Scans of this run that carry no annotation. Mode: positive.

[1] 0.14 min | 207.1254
peak, mass/charge, I
1, 56.030, 748
2, 72.038, 999
3, 97.116, 871
4, 103.899, 713
5, 197.059, 651
6, 199.908, 898

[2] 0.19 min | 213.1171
peak, mass/charge, I
1, 86.996, 118
2, 90.060, 999
3, 90.086, 123
4, 117.103, 90
5, 137.981, 79
6, 148.981, 90
7, 168.921, 161
8, 172.081, 303
9, 177.118, 95
10, 204.936, 88

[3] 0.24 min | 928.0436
peak, mass/charge, I
1, 76.028, 92
2, 101.900, 102
3, 121.050, 543
4, 121.092, 132
5, 249.799, 92
6, 364.074, 95
7, 378.421, 99
8, 690.154, 101
9, 808.023, 999
10, 811.240, 91

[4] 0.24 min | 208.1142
peak, mass/charge, I
1, 78.031, 552
2, 84.962, 260
3, 84.980, 180
4, 124.084, 999
5, 148.092, 148
6, 198.087, 170

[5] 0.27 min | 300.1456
peak, mass/charge, I
1, 42.036, 42
2, 93.060, 174
3, 106.065, 999
4, 107.054, 41
5, 108.978, 67
6, 136.067, 118
7, 137.003, 97
8, 147.027, 83
9, 150.036, 121
10, 186.205, 41

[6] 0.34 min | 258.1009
peak, mass/charge, I
1, 44.992, 144
2, 51.010, 105
3, 65.037, 999
4, 100.940, 126
5, 106.060, 519
6, 106.089, 125
7, 107.068, 212
8, 172.092, 280
9, 175.207, 110
10, 245.053, 194

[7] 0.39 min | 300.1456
peak, mass/charge, I
1, 67.045, 148
2, 68.994, 287
3, 93.055, 999
4, 105.120, 161
5, 106.062, 786
6, 106.106, 148
7, 106.983, 91
8, 137.010, 194
9, 215.100, 184
10, 297.276, 78

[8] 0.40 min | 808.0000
peak, mass/charge, I
1, 40.927, 52
2, 48.927, 61
3, 241.129, 149
4, 303.174, 53
5, 341.224, 61
6, 525.411, 61
7, 624.550, 194
8, 624.605, 57
9, 774.605, 71
10, 807.994, 999

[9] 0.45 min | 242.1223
peak, mass/charge, I
1, 61.003, 80
2, 72.074, 217
3, 78.038, 260
4, 78.983, 420
5, 93.057, 101
6, 106.063, 999
7, 150.035, 516
8, 154.198, 75
9, 196.071, 187
10, 213.065, 95

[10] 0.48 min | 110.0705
peak, mass/charge, I
1, 40.776, 158
2, 42.034, 999
3, 42.055, 200
4, 43.769, 143
5, 50.474, 143
6, 51.025, 191
7, 51.318, 159
8, 58.556, 143
9, 58.851, 160
10, 78.773, 146

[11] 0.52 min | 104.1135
peak, mass/charge, I
1, 42.039, 999
2, 44.055, 752
3, 58.069, 652
4, 60.053, 97
5, 75.027, 104

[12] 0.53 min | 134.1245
peak, mass/charge, I
1, 55.051, 999
2, 55.085, 168
3, 58.075, 423
4, 64.935, 183
5, 70.037, 93

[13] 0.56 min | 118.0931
peak, mass/charge, I
1, 41.256, 53
2, 51.212, 52
3, 58.072, 999
4, 58.113, 138
5, 58.141, 54
6, 61.973, 44
7, 85.185, 47
8, 101.571, 105

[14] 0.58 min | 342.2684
peak, mass/charge, I
1, 58.069, 999
2, 69.076, 68
3, 70.070, 89
4, 79.055, 77
5, 81.077, 234
6, 84.084, 238
7, 84.115, 61
8, 105.072, 107
9, 123.121, 115
10, 342.266, 340

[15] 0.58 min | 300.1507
peak, mass/charge, I
1, 93.059, 119
2, 97.069, 137
3, 106.069, 999
4, 107.097, 122
5, 120.010, 75
6, 147.032, 143
7, 158.055, 94
8, 222.095, 118
9, 239.116, 65
10, 300.148, 98

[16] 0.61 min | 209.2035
peak, mass/charge, I
1, 44.017, 95
2, 45.047, 667
3, 55.055, 999
4, 55.082, 131
5, 81.047, 92
6, 109.844, 104
7, 148.871, 93
8, 201.859, 332

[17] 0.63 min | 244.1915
peak, mass/charge, I
1, 41.042, 330
2, 42.039, 521
3, 44.012, 321
4, 55.060, 662
5, 67.062, 463
6, 69.032, 301
7, 69.065, 628
8, 81.076, 273
9, 91.057, 455
10, 95.084, 999

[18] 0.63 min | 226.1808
peak, mass/charge, I
1, 41.044, 506
2, 53.991, 114
3, 55.055, 999
4, 86.066, 115
5, 149.894, 178
6, 153.973, 115
7, 168.083, 591
8, 168.119, 125
9, 172.927, 115
10, 180.100, 105

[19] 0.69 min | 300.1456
peak, mass/charge, I
1, 67.043, 53
2, 80.045, 169
3, 93.054, 74
4, 106.066, 999
5, 121.036, 61
6, 121.104, 82
7, 177.159, 84
8, 177.185, 47
9, 194.007, 151
10, 300.143, 174

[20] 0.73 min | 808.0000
peak, mass/charge, I
1, 56.026, 432
2, 164.843, 731
3, 189.145, 575
4, 288.109, 579
5, 403.899, 465
6, 509.924, 563
7, 538.902, 999
8, 599.618, 443
9, 624.068, 500
10, 790.015, 464

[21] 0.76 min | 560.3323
peak, mass/charge, I
1, 56.050, 528
2, 56.075, 134
3, 104.107, 706
4, 177.107, 287
5, 184.073, 999
6, 184.137, 170
7, 208.091, 163
8, 392.290, 106
9, 542.313, 296
10, 549.593, 123

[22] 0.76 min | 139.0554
peak, mass/charge, I
1, 75.014, 314
2, 82.955, 322
3, 83.030, 306
4, 93.047, 704
5, 95.069, 999
6, 99.125, 405

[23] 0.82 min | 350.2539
peak, mass/charge, I
1, 59.033, 756
2, 71.973, 179
3, 80.970, 185
4, 81.104, 168
5, 87.064, 177
6, 154.067, 183
7, 189.934, 208
8, 272.170, 999
9, 290.361, 169
10, 291.106, 219

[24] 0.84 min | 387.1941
peak, mass/charge, I
1, 43.055, 194
2, 57.071, 194
3, 83.049, 565
4, 101.062, 127
5, 147.122, 192
6, 175.012, 999
7, 175.065, 97
8, 198.186, 142
9, 275.055, 128
10, 331.136, 156

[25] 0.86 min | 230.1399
peak, mass/charge, I
1, 43.056, 365
2, 45.059, 208
3, 52.030, 229
4, 57.068, 188
5, 58.066, 999
6, 58.088, 147
7, 62.057, 149
8, 104.046, 113
9, 159.067, 113
10, 230.140, 260

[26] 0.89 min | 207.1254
peak, mass/charge, I
1, 42.035, 999
2, 59.917, 200
3, 79.034, 233
4, 94.060, 552
5, 122.063, 604
6, 122.124, 95
7, 123.862, 104
8, 133.956, 96
9, 148.126, 105
10, 194.850, 94

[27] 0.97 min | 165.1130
peak, mass/charge, I
1, 42.015, 66
2, 42.034, 339
3, 43.026, 81
4, 66.037, 999
5, 66.097, 135
6, 73.014, 80
7, 148.047, 124
8, 153.851, 66

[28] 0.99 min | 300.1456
peak, mass/charge, I
1, 66.046, 107
2, 93.064, 417
3, 93.105, 62
4, 106.067, 999
5, 106.142, 70
6, 150.028, 104
7, 180.068, 66
8, 253.114, 194
9, 259.221, 56
10, 264.155, 67

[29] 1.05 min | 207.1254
peak, mass/charge, I
1, 40.971, 255
2, 73.054, 256
3, 105.138, 232
4, 122.061, 614
5, 127.151, 232
6, 165.019, 999
7, 205.158, 576

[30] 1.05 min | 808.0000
peak, mass/charge, I
1, 101.096, 250
2, 159.147, 637
3, 291.331, 134
4, 324.048, 354
5, 484.114, 148
6, 603.138, 230
7, 603.218, 170
8, 635.993, 137
9, 790.352, 271
10, 808.003, 999

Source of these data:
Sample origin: Rattus norvegicus
Material: plasma
Method: lipidomics CSH MS/MS positive
Group: pooled sample per diet group
Treatment: whole grain waxy flour control
Study: Metabolomics Workbench ST000343 - GNPS - Modification of metabolites by gut microbiota in response to diet
